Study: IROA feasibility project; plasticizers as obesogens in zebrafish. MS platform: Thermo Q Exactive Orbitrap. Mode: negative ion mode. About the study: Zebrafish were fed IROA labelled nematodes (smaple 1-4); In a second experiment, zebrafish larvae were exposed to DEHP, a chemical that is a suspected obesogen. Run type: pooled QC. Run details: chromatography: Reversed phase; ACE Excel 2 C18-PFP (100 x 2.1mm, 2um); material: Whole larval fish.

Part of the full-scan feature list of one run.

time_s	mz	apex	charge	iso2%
42	562.668	1.4e5	-	-
42	530.721	1.4e5	-	-
42	564.667	1.4e5	-	-
42	148.904	1.3e5	-	-
42	374.817	1.3e5	-	-
42	424.833	1.2e5	-	-
42	236.065	1.2e5	-	-
42	506.710	1.2e5	-	-
42	322.892	1.2e5	-	-
42	380.762	1.1e5	-	-
42	422.836	1.1e5	-	-
42	544.698	1.0e5	-	-
42	388.794	1.0e5	-	-
42	636.604	9.4e4	-	-
42	156.028	4.6e5	-	-
42	128.959	4.6e5	-	-
42	156.975	1.0e5	-	-
42	176.010	4.8e5	-	-
42	149.045	4.5e5	-	-
42	87.008	4.1e5	-	-
42	85.029	1.4e5	-	-
43	88.040	5.7e5	-	-
43	334.125	3.5e5	-	-
43	74.024	3.3e5	-	-
43	558.595	2.7e5	-	-
43	828.373	2.5e5	-	-
43	178.006	1.4e5	-	-
43	155.059	1.4e5	-	-
43	644.508	1.1e5	-	-
43	190.038	9.3e4	-	-
43	138.875	3.6e5	-	-
43	226.887	1.2e5	-	-
43	140.872	1.2e5	-	-
43	554.764	9.2e4	-	-
43	357.839	4.6e5	-	-
43	136.877	3.6e5	-	-
43	162.839	3.4e5	-	-
43	119.947	3.4e5	-	-
43	214.019	3.3e5	-	-
43	160.842	3.2e5	-	-
43	436.851	2.9e5	-	-
43	373.812	2.7e5	-	-
43	494.812	2.5e5	-	-
43	359.835	2.4e5	-	-
43	286.842	2.4e5	-	-
43	415.798	2.3e5	-	-
43	438.849	2.3e5	-	-
43	189.004	2.2e5	-	-
43	284.845	2.1e5	-	-
43	496.807	2.0e5	-	-
43	434.853	2.0e5	-	-
43	417.795	1.9e5	-	-
43	431.772	1.8e5	-	-
43	512.783	1.8e5	-	-
43	510.786	1.5e5	-	-
43	454.824	1.5e5	-	-
43	269.979	1.4e5	-	-
43	489.732	1.4e5	-	-
43	79.956	1.4e5	-	-
43	300.819	1.4e5	-	-
43	211.002	1.3e5	-	-
43	433.769	1.3e5	-	-
43	492.814	1.2e5	-	-
43	375.810	1.1e5	-	-
43	264.860	1.1e5	-	-
43	473.758	1.0e5	-	-
43	568.743	9.8e4	-	-
43	257.896	8.4e4	-	-
43	299.880	4.9e5	-	-
43	297.884	4.4e5	-	-
43	355.841	3.5e5	-	-
43	378.894	3.0e5	-	-
43	452.825	2.9e5	-	-
43	336.908	2.9e5	-	-
43	334.911	2.6e5	-	-
43	376.896	2.4e5	-	-
43	322.932	2.2e5	-	-
43	394.866	2.0e5	-	-
43	371.815	1.9e5	-	-
43	292.059	1.9e5	-	-
43	350.016	1.8e5	-	-
43	313.857	1.8e5	-	-
43	204.906	1.6e5	-	-
43	413.799	1.6e5	-	-
43	450.830	1.5e5	-	-
43	328.964	1.4e5	-	-
43	392.870	1.4e5	-	-
43	243.918	1.3e5	-	-
43	230.039	1.3e5	-	-
43	255.898	1.3e5	-	-
43	338.906	1.2e5	-	-
43	206.903	9.3e4	-	-
43	233.969	8.3e4	-	-
43	241.921	4.6e5	-	-
43	148.944	4.1e5	-	-
43	173.009	2.8e5	-	-
43	276.953	2.8e5	-	-
43	271.006	2.7e5	-	-
43	173.104	2.5e5	-	-
43	278.950	2.3e5	-	-
43	235.985	2.1e5	-	-
43	218.994	1.9e5	-	-
43	315.855	1.8e5	-	-
43	301.876	1.6e5	-	-
43	216.693	1.6e5	-	-
43	380.889	1.4e5	-	-
43	348.922	1.2e5	-	-
44	191.020	4.8e5	-	-
44	197.022	4.1e5	-	-
44	197.939	3.7e5	-	-
44	267.036	3.0e5	-	-
44	96.969	2.6e5	-	-
44	335.023	2.4e5	-	-
44	115.004	2.3e5	-	-
44	229.012	2.2e5	-	-
44	209.081	2.1e5	-	-
44	231.027	2.1e5	-	-
44	146.059	2.0e5	-	-
44	154.928	1.7e5	-	-
44	141.019	1.7e5	-	-
44	147.030	1.6e5	-	-
44	199.937	1.5e5	-	-
44	157.014	1.3e5	-	-
44	338.963	1.3e5	-	-
44	183.006	1.2e5	-	-
44	130.051	1.2e5	-	-
44	189.989	1.1e5	-	-
44	160.038	1.0e5	-	-
44	296.979	9.7e4	-	-
44	205.035	6.6e4	-	-
44	154.918	6.5e4	-	-
44	304.070	3.1e5	-	-
44	176.033	3.0e5	-	-
44	217.118	1.7e5	-	-
44	247.040	1.5e5	-	-
44	199.019	1.4e5	-	-
44	183.036	3.0e5	-	-
44	150.023	2.7e5	-	-
44	71.013	2.2e5	-	-
44	365.090	2.1e5	-	-
44	216.946	1.9e5	-	-
44	155.012	1.6e5	-	-
44	239.041	1.2e5	-	-
44	275.054	1.1e5	-	-
44	237.025	1.0e5	-	-
44	100.016	9.5e4	-	-
44	195.811	3.9e5	-	-
44	103.003	3.5e5	-	-
44	122.976	2.8e5	-	-
44	177.034	2.8e5	-	-
44	96.960	2.4e5	-	-
44	199.805	2.2e5	-	-
44	217.112	2.0e5	-	-
44	547.168	1.7e5	-	-
44	296.037	1.6e5	-	-
44	146.867	1.4e5	-	-
44	189.035	1.4e5	-	-
44	288.964	1.2e5	-	-
44	187.038	4.8e5	-	-
44	117.019	4.4e5	-	-
44	411.094	3.7e5	-	-
44	383.099	2.9e5	-	-
44	352.093	2.6e5	-	-
44	167.997	2.0e5	-	-
44	162.041	1.6e5	-	-
44	306.099	1.0e5	-	-
44	409.079	1.0e5	-	-
44	166.028	7.9e4	-	-
44	197.807	4.6e5	-	-
44	275.021	3.8e5	-	-
44	555.154	3.3e5	1	-
44	217.362	2.0e5	-	-
44	195.992	1.9e5	-	-
44	140.986	1.9e5	-	-
44	286.059	1.2e5	-	-
44	254.961	8.8e4	-	-
45	163.018	5.6e5	-	-
45	245.043	4.2e5	-	-
45	214.700	3.8e5	-	-
45	75.008	2.6e5	-	-
45	240.033	2.3e5	-	-
45	457.100	2.2e5	-	-
45	465.086	2.1e5	-	-
45	154.898	1.8e5	-	-
45	554.158	1.7e5	-	-
45	219.978	1.3e5	-	-
45	381.110	1.3e5	-	-
45	251.041	1.2e5	-	-
45	156.895	1.2e5	-	-
45	209.030	1.2e5	-	-
45	294.050	5.3e5	-	-
45	309.100	3.7e5	-	-
45	249.042	3.1e5	-	-
45	321.043	2.7e5	-	-
45	148.050	1.8e5	-	-
45	339.110	1.7e5	-	-
45	293.031	1.7e5	-	-
45	351.074	1.5e5	-	-
45	285.941	1.2e5	-	-
45	152.995	1.2e5	-	-
45	274.025	1.1e5	-	-
45	511.127	1.0e5	-	-
45	265.036	9.1e4	-	-
45	114.984	3.4e5	-	-
45	205.052	2.8e5	-	-
45	176.005	2.7e5	-	-
45	214.711	2.3e5	-	-
45	283.945	2.2e5	-	-
45	262.074	1.9e5	-	-
45	196.055	1.7e5	-	-
45	138.023	1.5e5	-	-
45	409.986	1.5e5	-	-
45	379.069	1.2e5	-	-
45	320.047	1.1e5	-	-
45	250.093	1.0e5	-	-
45	162.920	1.0e5	-	-
45	425.961	8.4e4	-	-
45	88.965	8.1e4	-	-
45	270.055	8.0e4	-	-
45	287.056	7.6e4	-	-
45	147.043	6.8e4	-	-
45	204.980	4.9e5	-	-
45	265.073	4.7e5	-	-
45	350.031	4.5e5	-	-
45	157.027	4.4e5	-	-
45	288.053	3.2e5	-	-
45	352.027	3.1e5	-	-
45	227.984	2.4e5	-	-
45	102.056	2.1e5	-	-
45	263.022	1.9e5	-	-
45	407.989	1.8e5	-	-
45	159.024	1.6e5	-	-
45	138.971	1.5e5	-	-
45	94.980	1.3e5	-	-
45	113.988	1.0e5	-	-
45	301.916	7.9e4	-	-
45	175.072	2.3e5	-	-
45	199.969	2.1e5	-	-
45	89.075	1.8e5	-	-
45	168.027	1.6e5	-	-
45	88.899	1.2e5	-	-
45	187.019	1.2e5	-	-
45	136.007	1.1e5	-	-
45	337.061	1.1e5	-	-
45	84.008	1.1e5	-	-
45	243.957	9.1e4	-	-
45	264.077	8.8e4	-	-
45	219.968	7.9e4	-	-
45	307.047	7.1e4	-	-
45	397.114	7.1e4	-	-
46	212.062	4.2e5	-	-
46	258.056	3.1e5	-	-
46	188.024	2.8e5	-	-
46	309.064	2.1e5	-	-
46	403.147	1.7e5	-	-
46	163.006	1.3e5	-	-
46	247.027	9.5e4	-	-
46	175.085	8.0e4	-	-
46	313.042	7.5e4	-	-
46	423.962	7.5e4	-	-
46	171.041	7.4e4	-	-
46	162.049	6.6e4	-	-
46	337.094	6.5e4	-	-
46	278.057	5.6e5	-	-
46	75.008	4.2e5	-	-
46	257.054	2.3e5	-	-
46	290.006	2.2e5	-	-
46	344.101	1.7e5	-	-
46	171.006	1.6e5	-	-
46	489.151	1.1e5	-	-
46	244.026	1.0e5	-	-
46	157.062	8.5e4	-	-
46	88.901	8.3e4	-	-
46	259.051	8.1e4	-	-
46	339.074	6.9e4	-	-
46	143.035	3.6e5	-	-
46	185.022	3.4e5	-	-
46	235.062	2.2e5	-	-
46	121.944	1.9e5	-	-
46	319.090	1.9e5	-	-
46	200.016	1.7e5	-	-
46	88.966	1.2e5	-	-
46	139.985	1.0e5	-	-
46	74.961	1.0e5	-	-
46	167.056	7.8e4	-	-
46	202.012	7.5e4	-	-
46	119.947	4.4e5	-	-
46	232.015	2.8e5	-	-
46	315.093	2.5e5	1	-
46	166.035	9.3e4	-	-
46	349.058	8.1e4	-	-
46	146.966	7.7e4	-	-
46	280.004	6.6e4	-	-
46	71.013	3.1e5	-	-
46	377.086	2.2e5	1	30
46	307.115	2.1e5	-	-
46	258.023	2.0e5	-	-
46	286.065	1.7e5	-	-
46	283.078	1.1e5	-	-
46	392.131	1.0e5	-	-
46	248.020	9.3e4	-	-
46	237.084	8.5e4	-	-
46	250.018	7.8e4	-	-
47	192.988	5.3e5	-	-
47	221.997	2.0e5	-	-
47	120.012	1.8e5	-	-
47	116.046	1.4e5	-	-
47	220.007	1.4e5	-	-
47	264.084	1.4e5	-	-
47	205.083	9.7e4	-	-
47	356.119	8.6e4	-	-
47	118.014	6.9e4	-	-
47	354.151	6.5e4	-	-
47	228.959	2.2e5	-	-
47	194.985	1.7e5	-	-
47	258.923	7.9e4	-	-
47	271.067	7.3e4	-	-
47	223.995	7.0e4	-	-
47	92.007	6.9e4	-	-
47	99.008	5.3e5	1	5
47	247.007	2.0e5	-	-
47	237.014	8.4e4	-	-
47	72.992	3.8e5	-	-
47	308.099	3.3e5	-	-
47	216.939	1.9e5	-	-
47	266.981	1.1e5	-	-
47	128.981	7.2e4	-	-
47	225.026	1.1e5	-	-
48	164.927	1.6e5	-	-
48	104.954	1.5e5	-	-
48	193.013	1.5e5	-	-
48	160.061	1.3e5	-	-
48	89.010	1.2e5	-	-
48	228.996	9.0e4	-	-
48	152.048	5.2e5	1	35
48	206.067	1.5e5	-	-
48	89.075	7.9e4	-	-
48	132.067	7.4e4	-	-
48	335.048	5.4e5	1	-
48	162.077	4.6e5	1	-
48	425.041	2.4e5	1	-
48	174.956	1.5e5	-	-
48	178.984	1.2e5	-	-
48	351.021	1.2e5	-	-
48	114.031	8.6e4	-	-
48	430.143	2.2e5	1	-
48	310.079	1.4e5	-	-
48	249.042	8.8e4	-	-
48	134.994	8.1e4	-	-
48	207.014	4.9e5	-	-
48	329.039	3.3e5	1	12
48	261.073	2.8e5	-	-
48	306.926	1.3e5	-	-
48	441.015	7.1e4	-	-
49	97.004	1.7e5	-	-
49	162.977	1.2e5	-	-
49	84.951	2.4e5	-	-
49	131.010	9.1e4	-	-
49	204.088	8.2e4	-	-
49	251.041	6.6e4	-	-
49	817.336	6.5e4	-	-
49	300.039	3.1e5	1	-
49	700.251	3.0e5	1	-
49	722.233	2.1e5	1	-
49	297.044	1.9e5	-	-
49	173.007	9.0e4	-	-
49	211.082	6.6e4	-	-
49	149.009	5.0e5	-	-
49	163.061	2.1e5	-	-
49	253.057	1.1e5	-	-
49	89.011	1.0e5	-	-
49	506.159	8.8e4	-	-
49	269.087	6.9e4	-	-
49	281.052	2.8e5	-	-
49	282.083	2.6e5	-	-
49	416.166	1.5e5	-	-
49	117.986	1.2e5	-	-
50	88.966	1.2e5	-	-
50	184.075	9.7e4	-	-
50	130.014	8.9e4	-	-
50	803.356	8.1e4	-	-
50	194.103	2.3e5	-	-
50	789.373	1.7e5	-	-
50	180.033	1.4e5	-	-
50	219.032	1.1e5	-	-
50	114.019	1.1e5	-	-
50	260.045	1.0e5	-	-
50	261.042	4.4e5	1	-
50	165.077	1.1e5	-	-
50	419.032	1.0e5	-	-
50	353.009	8.2e4	-	-
50	444.093	8.2e4	-	-
50	174.040	7.1e4	-	-
50	263.059	1.4e5	-	-
50	100.040	7.8e4	-	-
50	708.254	3.4e5	1	-
50	607.161	1.4e5	-	-
50	210.008	1.4e5	-	-
50	643.106	8.6e4	-	-
50	239.078	7.4e4	-	-
